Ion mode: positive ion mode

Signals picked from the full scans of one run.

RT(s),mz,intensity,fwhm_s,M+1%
257,479.141,3.6e4,3,20
257,697.052,6.5e3,3,106
257,470.136,5.9e3,2,-
257,202.215,1.4e4,2,14
258,398.545,1.2e4,2,-
259,353.228,6.2e3,3,-
259,954.981,8.1e3,2,101
259,955.237,9.0e3,2,-
260,768.031,8.2e3,3,-
260,768.236,5.7e3,3,-
261,262.236,1.5e4,2,-
261,767.837,1.3e4,2,-
261,767.636,1.2e4,3,-
261,768.039,8.5e3,3,-
261,639.864,5.3e3,3,82
261,199.183,2.1e4,3,-
261,640.036,6.6e3,3,-
261,271.063,9.4e3,2,-
261,443.240,6.4e3,3,-
262,461.252,1.6e4,2,26
262,763.026,7.0e3,3,-
262,236.999,5.6e3,2,-
262,763.017,6.3e3,3,-
262,218.148,5.7e3,4,-
262,762.825,5.6e3,3,-
262,400.357,4.0e4,2,-
262,412.320,5.2e3,2,-
263,299.138,9.2e3,2,-
263,126.990,6.3e3,17,-
263,255.942,1.3e4,6,-
264,585.270,2.9e4,2,35
265,216.098,6.7e3,2,-
265,246.151,1.3e4,4,-
265,218.148,6.2e3,3,-
265,126.990,5.6e3,3,-
267,177.951,6.2e3,66,-
268,694.392,7.0e3,2,-
268,694.192,6.7e3,3,-
268,237.002,6.1e3,2,-
268,517.242,6.1e3,3,32
269,255.945,1.2e4,5,-
270,379.295,1.0e4,3,-
270,401.276,1.1e4,2,25
270,355.261,7.5e3,4,28
270,550.214,9.1e3,4,28
271,241.978,2.5e4,3,-
271,198.939,1.9e4,1,-
271,188.918,1.8e4,1,-
271,316.051,1.7e4,1,-
271,318.874,1.4e4,1,-
271,273.951,7.3e3,9,-
271,100.110,6.1e3,1,-
271,90.526,5.3e3,8,-
272,184.002,1.5e4,237,-
272,398.340,9.3e3,2,28
273,357.277,8.4e3,5,26
273,552.228,9.3e3,5,30
274,557.218,1.0e4,2,32
274,82.014,7.3e3,258,-
274,126.989,5.8e3,8,-
275,218.148,6.3e3,5,-
275,255.942,1.2e4,3,-
276,287.173,1.3e4,3,13
278,367.136,7.4e3,3,-
278,250.177,2.4e4,7,-
279,601.264,1.1e4,3,34
279,208.943,7.5e3,157,-
279,299.137,7.1e3,2,34
279,218.151,6.5e3,17,-
280,272.933,9.7e3,20,-
280,142.976,4.0e4,219,-
281,255.942,1.3e4,15,-
281,301.073,5.3e3,137,22
282,271.188,1.4e4,3,-
283,355.262,1.2e4,3,24
283,244.638,5.7e3,3,-
283,130.966,3.4e4,83,5
283,247.176,7.7e3,2,-
283,223.063,5.6e3,2,-
284,542.286,7.6e3,2,30
284,292.150,2.3e4,3,15
284,583.252,1.2e4,3,34
285,236.999,6.3e3,24,-
285,156.041,1.1e4,244,16
286,147.034,5.7e3,108,-
286,359.290,5.3e3,2,-
289,529.209,5.9e3,3,31
289,357.277,2.5e4,5,29
289,552.228,3.1e4,5,26
289,511.199,6.6e3,4,33
290,353.157,6.9e3,3,-
290,355.262,5.6e3,3,-
290,633.252,9.4e3,3,34
291,459.249,5.4e3,3,-
291,218.151,6.2e3,3,-
292,365.275,5.5e3,3,-
292,309.128,1.6e4,3,15
294,288.287,5.3e3,3,-
294,299.183,3.7e4,3,13
296,218.151,5.8e3,3,-
296,126.993,5.8e3,3,-
297,512.333,1.1e4,2,26
298,126.989,5.8e3,2,-
299,288.287,1.0e4,3,-
299,385.303,6.3e3,3,24
299,218.151,6.3e3,15,-
299,218.148,6.2e3,3,-
301,298.042,3.9e4,2,-
301,362.887,2.9e4,2,-
301,88.952,2.8e4,2,-
301,241.977,2.1e4,2,-
301,188.918,1.5e4,1,-
301,316.053,1.4e4,1,-
301,318.876,1.4e4,1,-
301,231.907,1.3e4,198,-
301,319.191,8.9e3,2,-
301,316.928,6.7e3,2,-
301,273.951,5.8e3,14,-
301,100.111,5.7e3,1,-
301,229.140,5.4e3,12,-
301,167.012,1.9e4,208,-
301,255.942,1.5e4,12,-
301,254.246,6.9e3,2,-
302,485.268,1.8e4,2,26
302,158.960,1.2e4,156,-
303,544.303,6.5e3,3,-
303,218.148,6.2e3,3,-
304,73.531,5.2e3,174,-
305,288.287,3.6e4,3,18
305,443.231,6.1e3,3,29
306,286.141,1.2e4,3,-
306,215.158,4.2e4,3,13
307,535.204,2.3e4,3,22
307,318.105,1.2e4,3,16
309,254.246,1.3e4,2,21
309,214.252,2.1e4,3,-
309,255.942,1.4e4,24,-
310,348.989,8.0e3,4,-
310,350.985,7.8e3,4,-
312,583.251,8.4e3,5,35
312,228.267,6.2e3,3,-
313,230.246,3.0e4,3,15
314,236.999,6.2e3,25,-
314,272.933,9.5e3,15,-
315,215.092,5.4e3,6,-
315,218.148,6.3e3,5,-
316,238.216,6.6e3,3,-
317,215.089,5.3e3,3,-
319,280.263,1.9e4,2,18
320,174.127,2.3e4,3,14
320,369.312,5.3e3,2,-
320,324.235,1.9e4,2,22
321,218.148,5.8e3,5,-
323,540.365,1.6e4,3,27
325,437.193,2.3e4,4,26
325,415.215,7.0e3,5,-
325,415.210,8.2e3,4,-
326,429.367,2.7e4,3,24
326,268.261,5.8e3,3,-
326,177.950,5.6e3,15,-
327,346.197,2.1e4,3,18
327,238.109,2.2e4,3,-
327,159.074,5.4e3,3,-
327,459.463,2.0e4,3,6
327,307.127,5.2e3,3,-
328,492.309,5.5e3,3,35
328,288.200,6.4e3,3,-
328,492.304,5.9e3,6,33
328,126.993,5.3e3,3,-
329,272.933,8.7e3,4,-
329,337.235,6.7e3,4,19
329,302.305,4.2e4,3,18
330,468.306,2.5e4,3,21
330,293.206,7.3e3,6,23
330,118.064,1.7e4,152,-
330,225.090,5.9e3,3,-
330,288.287,5.5e3,2,-
331,298.042,4.2e4,2,-
331,362.887,3.2e4,3,-
331,88.951,2.4e4,1,-
331,188.918,1.6e4,1,-
331,321.206,1.5e4,3,-
331,316.052,1.3e4,2,-
331,101.949,1.3e4,3,-
331,318.874,1.2e4,2,-
331,77.037,5.9e3,1,-
331,192.938,5.3e3,3,-
331,100.111,5.3e3,2,-
331,81.520,2.4e4,126,-
331,539.207,1.3e4,3,22
331,239.966,9.7e3,150,-
331,126.102,5.4e3,147,-
332,318.299,1.1e4,3,-
332,185.114,7.4e3,55,-
332,531.264,6.2e3,3,32
333,61.008,8.2e3,159,-
333,459.376,8.2e3,3,28
333,369.352,6.7e3,9,28
333,147.034,5.3e3,44,-
333,272.200,2.0e4,3,19
